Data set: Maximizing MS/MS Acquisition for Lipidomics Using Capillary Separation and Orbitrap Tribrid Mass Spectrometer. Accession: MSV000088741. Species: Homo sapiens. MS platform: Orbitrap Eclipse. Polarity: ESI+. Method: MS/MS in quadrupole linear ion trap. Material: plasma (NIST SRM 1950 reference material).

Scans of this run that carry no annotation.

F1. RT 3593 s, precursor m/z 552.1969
m/z (Th);I(rel)
149.0470;3516
167.0200;3035
221.1370;7173
221.9921;2866
223.0200;5918
224.9660;4143
225.9911;2286
227.1821;5122
239.0181;10000
240.0140;4043
241.0400;7471
294.9540;2410
297.0630;3711
299.0661;3027
300.1741;1738
300.7320;1036
301.0920;2120
354.9131;2285
357.0701;1049
369.1540;2111
369.9550;1254
371.0650;4792

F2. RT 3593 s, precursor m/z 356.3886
m/z (Th);I(rel)
56.9941;2148
66.9950;952
69.0300;1787
70.9550;808
73.0950;5991
74.0720;1887
85.0731;1897
91.0350;8101
91.9350;1467
114.0650;953
129.8301;911
160.2040;700
161.0600;1777
177.1460;1198
213.1691;793
241.2341;723
249.1420;3508
253.0881;961
269.9370;2487
285.0020;1952
285.9680;10000
294.3101;767

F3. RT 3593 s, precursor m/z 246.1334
m/z (Th);I(rel)
54.9900;1627
57.0611;1265
69.0670;10000
97.0941;2065
99.0341;1473
109.0840;2163
111.1011;1702
112.0111;1254
114.1230;2939
118.9641;1417
123.0131;1581
132.0261;830
133.9990;1582
146.0050;1451
160.0670;1515
161.9840;4746
162.9670;815
163.8610;828
172.0890;956
173.8460;848
183.0660;1013
217.9101;2598

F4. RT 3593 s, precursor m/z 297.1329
m/z (Th);I(rel)
54.9090;1602
57.0180;3882
57.9401;1226
73.1040;1516
75.0510;886
81.0540;2366
87.0521;1528
91.9790;1087
99.0170;1743
110.0861;1011
121.1300;889
177.1250;1017
223.9410;1094
224.9511;1122
226.0251;4619
226.9811;9326
228.0150;10000
228.9720;2554
239.0911;1278
245.2611;1417
252.0790;863
283.8840;2710

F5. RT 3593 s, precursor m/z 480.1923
m/z (Th);I(rel)
142.1100;2439
148.8880;4072
150.8750;4260
221.0931;2712
222.0960;4402
222.9370;9297
224.9900;2629
227.1871;6270
239.2001;4062
239.9880;2883
241.0561;4888
297.0060;3118
298.2320;2598
299.1991;5649
300.3161;4377
300.9660;3596
303.0710;5469
371.9520;3340
373.1681;10000
390.1601;2844
433.2590;2705
462.2880;2484

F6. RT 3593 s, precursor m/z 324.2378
m/z (Th);I(rel)
55.0570;1478
56.9191;1950
58.9411;10000
85.0550;1178
87.0070;2307
100.9430;3110
112.9750;1703
115.0480;3327
116.9620;2027
131.0480;1099
141.9820;1292
174.1860;2037
181.1340;1045
182.9040;2397
209.1291;2083
211.8190;2024
226.1780;1106
239.9690;1011
241.1120;1236
281.7840;3466
300.9930;1418
306.0750;1082

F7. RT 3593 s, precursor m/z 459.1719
m/z (Th);I(rel)
73.0350;3333
90.9770;2189
148.9991;8057
149.9771;1880
167.0250;8179
168.0430;1875
221.0530;4199
222.0560;6958
224.9650;9204
226.0120;7251
227.0131;1302
239.1350;8276
240.0310;7812
281.0040;1407
282.1010;2776
286.0070;1945
295.3250;978
296.0701;2048
298.8630;4888
299.9640;10000
301.1151;950
369.9460;2910

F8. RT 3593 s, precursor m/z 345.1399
m/z (Th);I(rel)
70.9621;621
81.1060;435
86.0510;758
91.0050;570
120.9521;1287
122.9501;1049
165.0260;555
173.0340;674
204.1371;1493
214.9710;1560
217.1450;464
222.0280;10000
263.0401;475
281.2960;531
288.0980;437
289.3560;542
327.2361;1673
328.1640;1714
335.1381;406

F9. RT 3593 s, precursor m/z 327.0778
m/z (Th);I(rel)
57.0040;454
72.8901;583
90.9400;856
99.0240;2637
153.0600;878
170.8541;493
221.0880;6880
225.0260;3271
230.1071;479
234.0160;1263
237.9780;468
239.0710;10000
240.0081;508
250.9831;521
252.0611;468

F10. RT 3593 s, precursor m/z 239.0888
m/z (Th);I(rel)
56.9861;1064
58.9530;297
69.0011;289
71.0021;298
72.9481;2407
80.9660;439
85.1090;547
89.0370;2010
91.0740;3464
93.0040;339
105.0330;2196
118.9900;554
123.0191;1000
133.0750;841
137.0630;372
141.0591;321
162.9120;627
165.1070;373
175.0180;362
211.0060;413
221.1010;4253
239.0921;10000

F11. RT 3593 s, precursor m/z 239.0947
m/z (Th);I(rel)
44.9301;3914
45.9010;1831
54.8911;3955
59.0570;2595
73.0501;3513
88.9720;3538
91.0571;4949
92.0800;4407
94.9711;1787
107.0340;2401
137.0260;2002
154.1320;1726
158.0010;3557
166.0190;2036
168.0770;2603
175.9861;1753
183.9861;2148
196.9371;1781
212.0831;2795
221.8701;8940
222.1940;10000
223.1201;3816

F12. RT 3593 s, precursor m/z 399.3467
m/z (Th);I(rel)
55.0010;2959
56.9720;6650
57.9590;2529
70.9650;4568
83.0530;3423
88.0160;8403
101.0460;7524
101.9780;4233
110.9520;4148
128.9840;5649
130.0290;4080
147.0501;2145
149.0680;3005
199.1370;8667
200.1160;10000
212.9700;2593
214.9260;3010
227.0550;1984
258.9780;6001
299.2081;3613
300.0921;3354
311.2131;2301

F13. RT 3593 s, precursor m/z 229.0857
m/z (Th);I(rel)
54.9520;1326
69.0170;2251
72.9891;490
83.1131;537
88.1220;708
100.0461;10000
108.0380;2673
114.0500;1512
115.0260;1366
123.0940;558
142.1640;425
151.0850;577

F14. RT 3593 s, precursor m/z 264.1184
m/z (Th);I(rel)
56.9470;496
69.0200;508
81.9690;746
108.9800;734
134.9690;655
149.0660;478
161.9601;1511
165.1440;417
171.1461;756
173.8611;1121
176.0540;492
191.1010;756
203.8220;4414
204.2490;3816
206.1700;1338
215.9120;634
218.9871;1070
220.0901;765
222.0570;10000
225.0480;681
246.0300;1635
247.2261;602

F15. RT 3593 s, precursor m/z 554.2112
m/z (Th);I(rel)
148.9020;2397
221.1671;4041
223.0200;6963
224.8840;1797
225.1871;2032
226.1020;2465
227.0400;4202
228.0130;1925
239.0511;4001
240.1091;3079
240.9820;10000
241.8140;2084
242.1530;2407
299.0270;3218
300.9460;4585
316.1900;1803
354.9711;3403
370.8460;2002
371.1930;2264
372.9650;3550
413.2601;1788
482.1750;1672

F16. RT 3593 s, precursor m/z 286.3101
m/z (Th);I(rel)
56.9530;7734
84.9761;1658
99.0070;4214
99.9810;1603
105.0020;1715
125.1020;3193
144.1851;2854
145.0011;8047
155.0820;1782
159.9710;1658
160.8760;2415
162.9890;10000
173.0400;1974
215.0330;2217
216.7690;2418
217.0820;3875
218.8140;3706
219.1640;6704
233.2180;2510
245.0821;4976
262.7870;1757
269.9180;2722

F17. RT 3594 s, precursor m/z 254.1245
m/z (Th);I(rel)
56.9050;2806
66.9400;3134
87.0441;4841
92.9590;2459
94.9080;10000
96.0050;2396
96.9401;5363
107.0271;3388
109.0041;3559
119.0901;3354
121.0310;4800
137.1400;4764
145.0621;2969
161.1690;3519
193.0250;2747
193.9360;2410
198.2331;2730
202.9490;2408
208.0490;3826
225.7470;3502
236.1310;4442
237.0131;7514

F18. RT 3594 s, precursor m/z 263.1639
m/z (Th);I(rel)
56.9411;5463
81.0450;4856
105.0520;7339
107.0290;6148
120.9750;4928
123.0981;10000
135.0460;3480
145.1551;3552
147.0891;5489
160.9110;5042
162.8061;5688
163.1850;3725
179.0980;4374
188.9220;6409
190.8990;3523
203.0651;7913
205.2210;3839
207.0580;3405
216.8951;4759
218.9290;9067
244.9060;8552
245.2220;3855

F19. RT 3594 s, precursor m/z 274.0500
m/z (Th);I(rel)
85.1200;1348
99.0840;1842
100.9430;1571
110.9130;2500
113.0610;4580
129.0101;3049
129.8780;2611
141.9191;1407
153.1380;1434
168.8480;1627
184.2310;1857
187.1190;1843
189.8991;1178
196.8750;1253
202.0000;8730
203.0440;3943
216.0530;2435
219.9200;10000
231.9970;3878
239.0100;1940
256.0830;4684
256.9450;1242

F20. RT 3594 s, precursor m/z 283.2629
m/z (Th);I(rel)
55.9080;538
56.8980;403
88.0230;4275
89.1180;2495
142.0531;10000
143.0370;9326

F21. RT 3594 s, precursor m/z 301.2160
m/z (Th);I(rel)
54.9330;1557
84.9380;1084
86.0290;801
98.9680;2697
113.0131;1752
128.9600;797
133.0031;2026
156.9771;1192
159.0301;1649
211.0270;2395
212.9381;957
215.2481;882
216.0740;1096
237.1240;1356
241.8180;10000
242.2670;2132
254.8960;1747
255.2760;1655
257.0910;821
259.8770;2574
265.1390;970
283.0830;3373

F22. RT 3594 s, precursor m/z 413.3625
m/z (Th);I(rel)
56.9451;4907
85.0320;3918
86.1040;8818
100.1200;3394
138.9731;4031
207.1760;3359
213.1660;9053
221.1810;4062
235.9631;3364
253.9340;4448
263.1641;4319
268.8251;3281
287.0360;4780
301.9850;3813
302.3010;4089
323.8640;4277
325.1440;3167
327.1070;6040
333.3920;3494
354.2040;4890
361.2251;10000
396.0970;3196

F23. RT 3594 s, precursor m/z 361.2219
m/z (Th);I(rel)
71.0091;1938
73.0430;2092
99.0121;6279
100.0361;1699
109.1161;2320
123.0831;2164
129.0430;10000
151.0731;2909
163.0380;4232
185.0910;3808
205.8351;1933
219.1650;2281
230.9571;2324
237.8541;1990
247.0081;1852
273.2731;1808
275.2831;3115
303.2930;2034
325.2790;1934
333.3031;2166
341.1320;2058
342.9510;5247

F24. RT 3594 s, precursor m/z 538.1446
m/z (Th);I(rel)
72.9730;1582
91.0010;818
148.9550;2161
149.8590;658
151.1200;735
167.0270;1823
167.9850;673
222.9930;2030
224.9880;876
238.9270;974
280.9561;1130
282.0871;1047
283.0450;1517
298.9760;9829
300.0540;4331
301.0960;10000
346.7770;1158
358.8420;1201
361.0321;1403
417.0781;6074
505.1510;1984
521.3210;632

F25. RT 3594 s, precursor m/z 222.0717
m/z (Th);I(rel)
72.9751;6830
74.0161;4020
86.9590;635
91.0130;7692
92.0011;3511
140.0801;751
149.9920;437
165.9600;607
176.0600;427
180.0170;417
204.0750;10000

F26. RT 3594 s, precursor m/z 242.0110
m/z (Th);I(rel)
56.9750;4363
68.9660;1826
72.9000;971
85.0270;1596
85.9940;4304
87.9780;1891
94.9801;1602
97.0090;955
98.9890;964
112.9690;943
113.9820;3461
152.9930;1193
157.9200;6981
159.9900;2279
163.9031;1177
175.9901;4544
181.9760;1061
196.0350;1072
197.0840;933
200.0481;1560
213.9860;2117
215.9560;10000

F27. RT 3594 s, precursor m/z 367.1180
m/z (Th);I(rel)
56.9120;1331
59.0090;2460
70.9390;472
84.9241;1805
91.0561;1185
184.9681;724
197.2140;506
226.0611;5557
243.1671;836
243.9601;10000
246.0520;405
262.0901;624
265.0500;497
307.0110;481
321.0640;736

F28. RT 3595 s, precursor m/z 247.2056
m/z (Th);I(rel)
68.9750;1250
83.0270;1001
93.0170;1254
94.9460;1683
100.0420;3052
109.0691;1368
115.9940;989
120.9961;1377
131.0780;1064
133.0190;1045
135.1200;1595
137.1101;1283
145.1751;1710
148.8840;1149
162.8921;1602
168.0750;1005
172.9971;1049
189.0900;1537
191.1470;1109
219.1161;1686
224.0440;10000
228.9790;2893

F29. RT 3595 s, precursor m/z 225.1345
m/z (Th);I(rel)
55.0211;10000
68.9790;471
79.0010;1341
81.0950;3533
95.0611;486
105.1021;3051
147.0800;458

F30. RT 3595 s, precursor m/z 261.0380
m/z (Th);I(rel)
67.0440;2560
72.0730;2014
85.0810;2186
94.9790;3512
99.0320;2770
105.1081;2519
111.8410;2564
119.1110;4157
121.1291;2518
123.0611;2921
133.1360;4788
135.0580;2859
147.0380;3022
149.0791;6569
158.9621;2757
159.9680;6228
173.0950;2711
175.0271;2218
187.0331;2510
219.1581;10000
232.8630;4626
243.2410;6366

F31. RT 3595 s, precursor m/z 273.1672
m/z (Th);I(rel)
56.9150;3081
68.9630;4478
71.0230;4956
88.9190;4275
95.0370;5698
104.9280;6191
107.1360;5742
109.0560;3606
121.1080;4668
123.0481;2639
134.9800;3054
137.0691;2642
145.1041;3760
147.0261;4331
149.0180;5166
187.1531;4409
201.1031;6138
205.0310;3242
221.2700;2893
229.1940;6240
247.1560;4116
257.0741;10000

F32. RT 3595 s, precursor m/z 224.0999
m/z (Th);I(rel)
54.8940;1537
58.9270;1380
72.9720;1685
86.0480;1055
91.1280;2102
92.0770;2862
93.1030;2448
93.8890;1347
100.0240;4020
104.9531;1190
112.0061;1534
129.9851;1944
140.0600;1090
141.9320;3158
148.0530;2145
149.0671;3580
150.0081;10000
167.9350;4273
177.9230;1778
180.1151;2251
205.9681;1250
207.1330;1515

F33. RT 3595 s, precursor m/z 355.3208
m/z (Th);I(rel)
73.0260;7910
75.0530;579
91.0290;7212
109.1430;474
269.0120;2413
285.0010;10000

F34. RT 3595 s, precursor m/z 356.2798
m/z (Th);I(rel)
57.0150;2299
59.0201;562
71.0920;803
72.9310;6597
73.9931;2610
81.0030;487
86.8800;689
91.0230;6577
91.9860;1071
114.0721;485
115.1530;448
125.1080;442
159.0181;491
161.0101;735
199.1651;737
249.2771;874
268.8451;600
269.7361;730
285.0070;4048
285.9410;10000
327.8710;487
338.1980;594

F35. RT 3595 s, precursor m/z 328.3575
m/z (Th);I(rel)
57.0730;1293
72.9750;992
91.0860;1006
98.9590;1120
151.9950;407
195.1410;519
220.7740;1411
221.1071;5791
224.9430;3311
226.9600;473
230.0450;439
233.8910;745
239.0620;10000
293.2191;462

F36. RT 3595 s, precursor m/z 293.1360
m/z (Th);I(rel)
56.8980;576
59.0210;779
81.0371;408
84.9981;420
97.0280;440
101.0421;10000
109.0950;757
123.1310;598
148.8610;1345
152.9720;473
163.0071;468
165.1940;609
209.1850;478
219.0460;505
237.1490;518
250.8981;420
275.1000;654

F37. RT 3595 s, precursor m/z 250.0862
m/z (Th);I(rel)
54.9621;3099
56.9271;7254
58.9581;5511
78.9190;1976
81.0880;8919
82.0410;1909
101.0111;6508
115.1511;1729
118.0300;2004
121.9640;1947
123.9240;2027
132.1161;2281
134.1190;2376
161.0060;2446
161.9591;4528
192.1820;2701
193.9420;5565
203.9800;3598
208.0630;2571
226.8040;1933
227.1340;2723
232.0990;10000

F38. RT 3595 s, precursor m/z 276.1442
m/z (Th);I(rel)
56.9790;1893
99.0890;10000
104.8551;857
110.9161;1054
135.1301;1354
145.1511;1683
147.0580;1175
159.0680;1168
159.9641;975
171.0551;1761
172.0640;1221
176.0370;859
187.1940;1201
203.9261;5658
204.9891;1082
217.1940;1645
219.9600;1146
221.8220;1824
226.2351;895
234.2640;2365
252.8990;1063
257.9350;1165

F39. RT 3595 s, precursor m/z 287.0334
m/z (Th);I(rel)
55.0040;2988
57.0350;984
62.9590;1635
68.9390;4736
81.0540;1096
99.0510;10000
111.1110;5210
112.8810;1130
117.0770;1152
120.9721;1072
134.9600;1118
157.0391;904
158.9731;1228
162.0510;2324
162.9520;1155
177.2260;884
199.1590;1122
218.0961;1781
243.0210;1111
259.1550;1124
269.2010;2494
270.9420;1201

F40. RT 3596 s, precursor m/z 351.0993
m/z (Th);I(rel)
56.9060;1492
70.9471;1307
81.0820;1844
95.1340;1890
101.0611;10000
109.0960;1039
149.0590;934
162.9930;777
203.9860;749
209.0181;2111
210.2120;908
210.9340;834
225.1831;807
228.0430;3952
231.0700;1758
232.9741;967
245.9800;1003
257.1000;859
291.1280;1164
304.9920;735
332.7560;1738
333.0570;2344

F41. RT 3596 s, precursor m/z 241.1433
m/z (Th);I(rel)
54.9540;8011
56.9850;7217
68.9830;8304
71.0790;4745
72.9851;2428
83.0380;10000
85.1070;3780
90.9821;3554
94.9211;4215
97.0920;8614
100.0250;2264
105.0491;5799
109.1490;4807
111.0740;3804
114.1430;3976
123.0300;3446
125.0620;3340
139.0350;2707
149.0041;2959
185.1270;3440
213.1101;3003
223.0870;6897

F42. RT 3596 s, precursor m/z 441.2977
m/z (Th);I(rel)
99.0281;10000
351.9590;2502
352.3091;1306

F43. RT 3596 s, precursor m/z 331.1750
m/z (Th);I(rel)
70.9160;439
81.0720;536
91.0680;1426
98.9831;10000
108.0600;1713
117.1151;445
149.0260;577
177.0050;784
228.8591;1279
231.2601;471
243.1040;461
271.0650;989

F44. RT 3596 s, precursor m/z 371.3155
m/z (Th);I(rel)
56.9310;993
71.0821;983
73.0451;5459
75.0921;2211
91.0451;5566
92.9981;920
110.9940;1243
111.9730;2421
129.0450;3381
129.9830;1510
150.9811;1113
227.0340;989
268.8330;1466
284.9340;2432
285.9630;1339
286.9240;10000
301.1581;1456
303.0120;951
354.9680;1089
355.3480;1041
356.9760;2588
357.3790;961

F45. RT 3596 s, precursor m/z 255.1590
m/z (Th);I(rel)
54.9280;3902
56.9170;10000
68.9470;5394
70.9080;4199
81.0451;2882
82.9910;5646
85.0501;3051
88.0800;2000
109.0250;3943
121.0680;3211
125.0490;1921
134.9390;2474
137.1300;1814
141.9731;4569
149.0630;2470
158.9500;2118
166.9301;2785
195.0760;2465
199.1681;2439
213.0820;2272
226.9471;2567
237.0250;4488

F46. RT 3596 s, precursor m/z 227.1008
m/z (Th);I(rel)
55.0101;10000
72.9951;1702
83.0181;4580
209.0690;588

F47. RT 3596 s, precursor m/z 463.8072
m/z (Th);I(rel)
72.9441;2595
91.1040;2035
100.0740;683
149.0491;1292
167.1330;742
300.2830;652
342.9540;4883
344.8981;1254
358.9460;2426
360.0310;1005
360.3600;1792
360.8810;10000
361.2381;6172
389.8661;955
407.9410;1010
425.6680;1591
426.1341;1015
428.9750;916
429.2940;649
431.1170;6323
431.6871;1025
446.9780;1907

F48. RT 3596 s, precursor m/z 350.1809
m/z (Th);I(rel)
57.9790;1080
70.9270;1426
89.0770;1475
99.0391;10000
100.1040;2006
109.0080;1421
133.0360;2458
139.9350;1006
141.9531;1530
142.9750;1923
147.1471;3818
148.0940;2710
150.0240;1028
171.0080;1174
191.0880;1287
201.0690;1012
207.0620;970
229.0861;1052
229.8540;2015
248.0390;1007
255.2171;1395
314.2100;1022

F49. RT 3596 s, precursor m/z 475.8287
m/z (Th);I(rel)
72.9710;1261
91.0300;855
149.0240;4407
166.8900;2859
221.1660;6201
224.9990;7188
226.9730;1213
239.0090;10000
281.0950;1045
295.1570;5195
299.1081;6484
312.8771;427
313.2440;790
354.9790;950
369.1090;4729

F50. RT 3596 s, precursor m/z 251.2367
m/z (Th);I(rel)
56.9661;1086
59.0140;10000
95.0440;1320
98.9630;2024
120.0650;903
149.0150;2920
153.0400;681
162.9230;404
191.1420;486
233.1290;1194

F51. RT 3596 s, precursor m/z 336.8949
m/z (Th);I(rel)
80.9470;1522
84.8931;1436
87.0601;10000
112.1300;941
138.9860;996
157.1230;811
160.0350;1589
186.0650;1949
203.1350;982
217.1591;1114
224.9071;1088
231.1220;1042
232.8110;1340
255.1610;1396
269.0891;1470
271.1771;1302
288.9890;1126
290.7350;3500
295.1100;1997
300.7060;1127
304.9310;1843
309.0160;5598

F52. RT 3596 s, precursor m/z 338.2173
m/z (Th);I(rel)
58.9520;1484
87.9510;2220
101.1000;10000
123.1241;2709
128.1080;883
140.0971;1319
156.0780;1180
161.8750;1030
165.9681;1477
171.1260;2705
175.0270;1433
193.1450;1386
197.0980;1089
200.8490;917
205.1850;885
213.0050;972
235.0600;1033
290.8000;1006
303.0221;1143
309.6860;1058
310.0341;1266
320.0681;1812

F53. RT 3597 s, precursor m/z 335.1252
m/z (Th);I(rel)
57.0090;1678
84.0380;1482
85.0550;2645
89.0161;1806
107.0510;1957
110.9990;1496
121.1360;10000
146.9031;1635
148.8780;9362
150.9790;1656
163.0650;1625
175.2090;1637
177.1611;1849
228.9850;1836
233.0361;2328
240.8690;2225
272.9400;1597
279.1700;2177
316.9280;3992
317.2460;2733
318.1940;1883
320.2330;1720

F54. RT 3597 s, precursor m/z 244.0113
m/z (Th);I(rel)
54.9191;8887
73.0120;2515
83.0480;10000
84.8820;979
111.9970;1389
129.9700;522
132.0040;591
141.1190;579
157.9361;759
159.9451;3125
161.9440;635
170.0530;410
215.9521;1810
225.9791;786

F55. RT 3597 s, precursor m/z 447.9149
m/z (Th);I(rel)
72.9050;2397
90.9910;1665
98.9730;8628
149.0680;3003
150.1541;1990
174.9090;798
202.0761;1002
208.8960;4783
211.0270;1217
224.9240;1521
318.8270;1122
321.0540;1317
343.1350;1646
343.9260;797
354.8250;761
359.9270;1555
360.9740;2744
361.9940;10000
368.7650;742
391.7800;817
398.2021;801
432.0470;898

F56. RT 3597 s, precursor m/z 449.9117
m/z (Th);I(rel)
73.0580;2363
91.0220;2562
98.9230;10000
132.0341;1514
134.9700;1378
208.9550;2689
210.9730;5160
212.7671;1723
284.2190;1915
284.7800;3961
306.1110;1414
309.1551;1406
320.6860;2753
338.4171;1649
348.6710;1351
355.0270;4004
362.8580;2282
389.9590;1407
392.7880;1429
405.9320;1455
409.2801;1978
432.7881;2767

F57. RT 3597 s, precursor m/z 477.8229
m/z (Th);I(rel)
80.8920;5933
167.0270;3574
223.0380;6050
223.9751;4636
225.9890;6206
226.9340;4165
228.1170;8164
239.8941;4636
241.0850;4241
242.0620;3687
248.8960;5283
258.9270;3638
282.1900;4402
283.9960;4307
298.0231;10000
301.2670;7158
342.7081;4270
356.0600;3735
357.0820;3870
367.8500;3398
372.0891;8110
460.8680;4741

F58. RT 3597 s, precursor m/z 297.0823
m/z (Th);I(rel)
54.9260;10000
56.9881;3970
69.0681;2832
71.0340;2834
72.9831;3940
81.0610;4067
91.0050;8696
92.0330;3186
93.0070;5376
96.1061;3042
99.0960;4634
175.8820;2878
207.0160;2493
225.8561;6582
226.2200;6597
226.9621;5620
227.8900;5952
228.2170;8281
242.0810;3210
279.9991;2861
282.0131;5376
284.0430;4707

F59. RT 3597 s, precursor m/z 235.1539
m/z (Th);I(rel)
57.0080;10000
95.1020;552
109.0760;604
123.0420;1005
179.0480;8657

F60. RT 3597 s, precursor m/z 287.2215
m/z (Th);I(rel)
54.9230;1660
69.0430;1015
71.0281;1732
81.0861;2102
83.0710;894
97.0890;1412
99.0660;10000
109.0410;1062
123.0200;1044
135.1310;1575
139.1631;787
145.0390;945
147.1900;842
157.0300;911
175.1090;1166
187.2300;928
201.0360;1107
229.1170;1763
233.1131;1438
243.0800;825
271.2270;2729
271.9471;839
